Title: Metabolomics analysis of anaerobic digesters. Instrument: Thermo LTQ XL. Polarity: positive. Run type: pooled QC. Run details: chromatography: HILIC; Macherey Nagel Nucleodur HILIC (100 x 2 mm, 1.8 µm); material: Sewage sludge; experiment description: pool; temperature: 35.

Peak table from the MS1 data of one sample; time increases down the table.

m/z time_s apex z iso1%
585.425 50 4.2e4 2 84
527.383 50 3.7e4 - -
114.091 50 3.5e4 - -
614.447 50 3.2e4 - -
286.273 50 3.0e4 - -
672.489 50 2.2e4 1 43
372.223 50 1.9e4 - -
342.249 50 1.5e4 - -
515.365 50 1.1e4 - -
316.284 50 9.1e3 - -
426.305 50 8.2e3 - -
406.202 51 2.6e5 1 24
258.242 51 1.4e5 1 17
123.091 51 9.0e4 - -
165.109 51 2.9e4 - -
304.299 51 2.9e4 - -
223.154 51 2.0e4 - -
326.378 51 1.2e4 - -
430.300 51 1.1e4 - -
82.052 51 9.2e3 - -
474.326 51 8.4e3 - -
358.367 52 3.7e4 1 19
127.050 52 1.5e4 - -
399.357 52 1.1e4 - -
170.957 52 7.5e3 - -
330.336 53 2.6e4 1 33
372.259 53 8.9e3 - -
123.091 54 1.2e5 - -
328.321 54 1.8e4 - -
334.295 54 1.8e4 - -
209.138 54 1.2e4 - -
124.086 55 3.2e4 - -
101.071 55 3.1e4 - -
165.113 55 2.5e4 - -
166.106 55 1.5e4 - -
246.206 55 1.5e4 - -
164.113 55 9.7e3 - -
302.305 55 5.6e4 1 18
118.086 55 1.8e4 - -
131.081 56 9.3e3 - -
227.175 57 4.8e4 - -
370.331 57 1.5e4 - -
199.180 57 7.6e3 - -
372.347 58 2.2e4 - -
122.096 60 8.9e3 - -
318.300 61 2.7e4 - -
230.247 61 1.6e4 - -
105.090 61 8.7e3 - -
234.040 61 7.7e3 - -
143.063 62 8.3e3 - -
715.064 63 1.6e5 - -
74.096 63 7.1e4 - -
719.058 63 4.3e4 - -
285.031 63 9.8e3 - -
198.185 64 3.8e4 - -
415.324 64 8.8e3 - -
83.060 65 5.7e4 - -
90.060 65 7.5e3 - -
285.046 67 5.8e4 - -
714.063 67 1.2e4 - -
391.284 67 8.9e3 - -
196.067 68 8.6e3 - -
95.060 68 7.6e3 - -
234.040 70 9.8e3 - -
713.066 71 2.0e5 - -
88.075 71 9.8e4 - -
217.104 72 1.6e4 - -
716.060 72 1.1e4 - -
316.211 72 8.1e3 - -
177.043 73 1.5e5 - -
179.040 73 1.1e5 - -
707.076 73 2.2e4 - -
232.043 74 1.8e4 - -
721.055 74 1.3e4 - -
81.044 74 9.5e3 - -
59.060 75 2.9e5 - -
59.060 75 2.9e5 - -
243.097 75 2.1e4 - -
127.050 75 2.0e4 - -
289.041 77 1.3e4 - -
468.388 77 1.1e4 - -
164.110 78 1.2e5 1 6
88.063 78 1.7e4 - -
101.071 79 1.0e4 - -
716.060 79 1.0e4 - -
59.060 80 3.0e5 - -
133.085 80 2.5e4 - -
113.034 80 1.0e4 - -
731.998 80 7.6e3 - -
709.072 81 8.8e4 - -
424.362 81 1.1e4 - -
283.035 81 1.0e4 - -
344.041 81 9.0e3 - -
452.394 82 9.6e3 - -
179.040 84 1.4e5 - -
212.149 84 6.6e4 - -
168.122 85 5.6e4 - -
306.263 85 1.7e4 - -
230.046 85 1.6e4 - -
712.066 85 1.2e4 - -
151.096 86 1.2e5 1 6
59.060 87 2.9e5 - -
122.096 87 1.1e4 - -
159.043 88 4.1e4 - -
196.126 88 2.4e4 - -
181.037 89 3.0e4 - -
141.066 89 7.5e3 - -
79.989 90 1.8e5 - -
179.040 90 1.3e5 - -
175.096 91 8.1e4 - -
114.091 91 1.4e4 - -
89.059 92 2.4e4 - -
502.372 92 2.1e4 - -
287.113 93 1.3e4 - -
142.016 94 2.8e4 - -
459.350 94 8.4e3 - -
195.125 94 7.4e3 - -
546.398 95 7.8e3 - -
88.063 96 1.4e4 - -
210.133 96 4.6e4 - -
482.404 96 1.5e4 - -
124.087 96 1.1e4 - -
60.044 97 2.3e5 - -
133.085 97 2.1e4 - -
245.076 98 1.2e4 - -
89.059 101 2.8e4 - -
196.067 101 8.2e3 - -
101.071 101 7.8e3 - -
89.059 102 1.9e4 - -
81.044 106 1.2e4 - -
285.032 106 1.1e4 - -
59.060 106 2.6e5 - -
79.989 106 2.4e5 - -
60.044 107 2.4e5 - -
468.390 107 1.1e4 - -
200.902 107 9.2e3 - -
246.206 107 8.4e3 - -
146.980 109 2.0e4 - -
71.037 109 9.1e3 - -
194.070 110 8.1e3 - -
287.117 111 1.4e4 - -
261.130 111 1.1e4 - -
101.070 112 1.2e4 - -
82.052 112 9.0e3 - -
136.061 113 1.9e4 - -
415.324 113 9.9e3 - -
105.090 113 7.6e3 - -
164.110 114 1.2e5 - -
257.178 115 7.6e3 - -
59.060 118 2.6e5 - -
88.063 118 1.4e4 - -
710.069 118 7.7e3 - -
496.420 121 8.8e3 - -
60.044 122 2.4e5 - -
59.060 123 2.6e5 - -
257.178 123 9.7e3 - -
79.989 125 3.0e5 - -
114.091 125 1.1e4 - -
206.900 126 8.6e3 - -
81.044 126 8.1e3 - -
266.124 127 3.5e4 - -
79.989 131 3.7e5 - -
179.040 131 1.0e5 - -
81.987 131 1.6e4 - -
64.015 132 9.9e4 - -
79.989 133 3.6e5 - -
60.044 133 2.9e5 - -
59.060 133 2.5e5 - -
114.091 133 1.2e4 - -
287.113 133 1.1e4 - -
141.066 133 7.6e3 - -
239.148 134 1.8e5 - -
123.091 135 4.3e4 - -
354.284 135 8.0e3 - -
256.175 138 9.1e4 - -
254.159 138 5.0e4 - -
252.113 138 8.6e3 - -
240.152 139 1.5e4 - -
324.069 139 1.3e4 - -
164.110 140 1.3e5 1 6
243.287 140 1.2e4 - -
122.096 140 1.1e4 - -
503.375 140 8.0e3 - -
79.989 141 3.8e5 1 1
733.996 141 9.6e3 - -
136.061 142 6.9e4 - -
59.060 143 2.7e5 - -
60.044 143 2.6e5 - -
112.895 144 7.5e3 - -
88.063 146 1.4e4 - -
242.284 147 3.7e4 - -
219.122 147 2.8e4 - -
268.097 148 8.2e3 - -
658.052 148 7.6e3 - -
81.044 149 1.0e4 - -
147.043 149 8.2e3 - -
272.170 150 8.8e3 - -
394.352 151 1.3e4 - -
165.113 151 7.6e3 - -
59.060 154 2.8e5 - -
177.043 154 1.1e5 - -
56.049 154 7.6e3 - -
342.044 155 2.3e4 - -
252.102 155 9.8e3 - -
194.069 155 8.0e3 - -
717.061 156 8.6e4 - -
340.047 156 5.6e4 - -
287.043 156 4.0e4 - -
336.053 156 3.9e4 - -
259.114 156 7.8e3 - -
711.069 157 1.6e5 - -
338.050 157 7.5e4 - -
283.049 157 3.4e4 - -
305.156 157 9.4e3 - -
137.045 158 3.3e5 - -
452.394 158 8.8e3 - -
136.061 160 1.3e5 - -
246.206 160 7.7e3 - -
83.060 163 3.4e4 - -
114.091 164 1.3e4 - -
81.044 165 1.1e4 - -
83.060 168 2.8e4 - -
252.100 171 1.7e4 - -
267.046 171 8.5e3 - -
283.174 171 4.2e4 - -
252.118 171 1.4e4 - -
252.103 172 2.2e4 - -
264.101 172 7.5e3 - -
214.016 174 1.5e4 - -
60.044 175 2.1e5 - -
88.075 175 1.7e5 - -
79.989 176 2.4e5 - -
512.414 176 8.5e3 - -
133.027 176 7.5e3 - -
227.175 177 3.7e4 - -
111.066 177 1.0e4 - -
81.987 178 1.3e4 - -
252.095 178 9.4e3 - -
252.103 179 6.7e4 - -
252.113 179 6.3e4 1 9
252.115 179 5.2e4 1 11
268.097 179 3.2e4 - -
268.108 179 2.8e4 - -
181.027 179 2.2e4 - -
268.096 179 2.0e4 - -
137.043 179 1.9e4 - -
270.107 179 1.0e4 - -
145.097 180 7.6e4 - -
252.225 180 1.2e4 - -
252.123 180 1.1e4 - -
79.989 181 3.2e5 - -
252.119 181 1.4e4 - -
251.993 181 9.9e3 - -
252.092 181 7.8e3 - -
59.060 182 1.5e5 - -
300.201 182 8.8e4 - -
148.096 182 6.1e4 - -
268.116 182 9.9e3 - -
268.090 182 8.2e3 - -
88.075 183 2.4e5 - -
60.044 183 2.4e5 - -
253.106 183 5.5e4 - -
287.116 183 3.1e4 1 19
128.070 183 2.3e4 - -
130.086 184 9.4e3 - -
159.043 185 9.3e4 - -
81.987 185 1.3e4 - -
60.044 186 2.3e5 - -
301.204 186 1.4e4 - -
233.149 186 8.4e3 - -
88.075 187 2.3e5 - -
252.104 187 4.6e4 - -
388.147 187 1.7e4 - -
79.989 188 3.4e5 1 2
118.086 188 7.8e3 - -
137.022 188 7.7e3 - -
252.051 189 1.0e4 - -
224.070 189 8.9e3 - -
64.015 190 1.2e5 - -
268.109 190 3.1e4 - -
252.100 190 1.3e4 - -
96.921 190 9.3e3 - -
81.987 191 1.6e4 - -
114.091 192 8.7e3 - -
388.254 193 1.1e4 - -
137.056 193 7.7e3 - -
171.043 193 7.6e3 - -
137.051 194 9.3e3 - -
268.111 195 2.2e4 - -
165.113 195 8.3e3 - -
79.989 196 3.5e5 - -
88.075 197 2.6e5 - -
69.044 197 2.5e5 1 3
59.060 197 1.5e5 - -
148.096 197 6.2e4 - -
162.946 197 1.3e4 - -
287.116 198 3.6e4 1 10
268.090 198 8.3e3 - -
137.022 198 8.2e3 - -
268.117 198 8.2e3 - -
270.110 198 7.6e3 - -
268.097 199 2.4e4 - -
157.993 199 1.3e4 - -
175.001 200 2.4e4 - -
404.142 200 9.2e3 - -
137.069 200 8.6e3 - -
378.321 200 8.3e3 - -
268.089 200 7.7e3 - -
273.084 201 1.6e4 - -
154.072 201 9.0e3 - -
213.054 202 2.0e4 - -
269.101 204 2.5e4 - -
88.075 205 2.9e5 1 2
60.044 205 2.8e5 - -
69.044 205 2.8e5 - -
270.107 205 1.2e4 - -
321.131 205 8.5e3 - -
139.050 207 1.7e4 - -
69.044 208 2.6e5 - -
88.075 209 2.6e5 - -
141.032 209 1.1e4 - -
118.086 209 1.0e4 - -
268.093 209 7.5e3 - -
69.044 210 2.7e5 - -
142.016 210 6.9e4 - -
137.064 210 1.6e4 - -
60.044 211 2.5e5 - -
137.040 213 1.4e4 - -
137.092 213 1.3e4 - -
114.091 213 1.1e4 - -
136.999 214 1.3e4 - -
196.027 214 8.9e3 - -
141.065 215 7.8e3 - -
224.114 216 1.4e4 - -
138.049 217 1.9e5 - -
268.099 217 2.6e4 - -
268.111 217 1.8e4 - -
252.104 217 1.5e4 - -
252.114 217 1.3e4 - -
231.170 217 1.2e4 - -
137.058 218 1.0e4 - -
119.029 218 7.5e3 - -
69.044 219 2.9e5 - -
64.015 219 1.2e5 - -
111.066 221 1.8e4 - -
217.154 222 1.0e4 - -
252.114 222 9.2e3 - -
138.042 223 3.2e4 - -
268.109 223 1.4e4 - -
163.017 225 3.1e4 - -
272.100 226 2.4e4 - -
330.336 226 8.1e3 - -
165.113 226 8.0e3 - -
69.044 227 2.4e5 - -
268.111 227 8.2e3 - -
356.041 228 9.2e3 - -
60.044 229 2.9e5 - -
203.139 229 1.2e4 - -
254.096 230 1.4e4 - -
70.048 230 8.2e3 - -
327.201 230 8.1e3 - -
79.989 231 3.3e5 - -
74.096 231 4.1e4 - -
268.099 231 1.2e4 - -
123.092 231 9.3e3 - -
252.104 231 8.3e3 - -
715.066 232 7.7e3 - -
138.049 233 1.4e5 - -
137.050 233 1.5e4 - -
118.086 233 7.7e3 - -
69.044 234 3.3e5 - -
359.069 234 1.4e4 - -
137.022 234 9.8e3 - -
137.069 234 9.6e3 - -
60.044 235 3.1e5 - -
59.060 235 1.6e5 - -
291.048 235 3.3e4 - -
64.015 236 1.2e5 - -
69.044 237 2.9e5 - -
114.091 237 9.4e3 - -
99.055 239 9.0e3 - -
79.989 240 3.1e5 - -
711.070 241 8.5e3 - -
64.015 242 9.9e4 - -
327.201 243 1.3e4 - -
225.054 244 6.9e4 - -
166.974 245 7.8e3 - -
60.044 246 3.0e5 - -
69.044 246 2.9e5 - -
88.075 247 3.3e5 - -
140.081 247 1.1e4 - -
137.056 249 8.2e3 - -
340.161 250 8.4e3 - -
69.044 251 2.7e5 - -
345.231 251 1.0e4 - -
253.093 252 1.8e5 - -
283.026 252 1.0e4 - -
311.146 252 9.6e3 - -
60.044 253 2.9e5 - -
64.015 253 1.6e5 - -
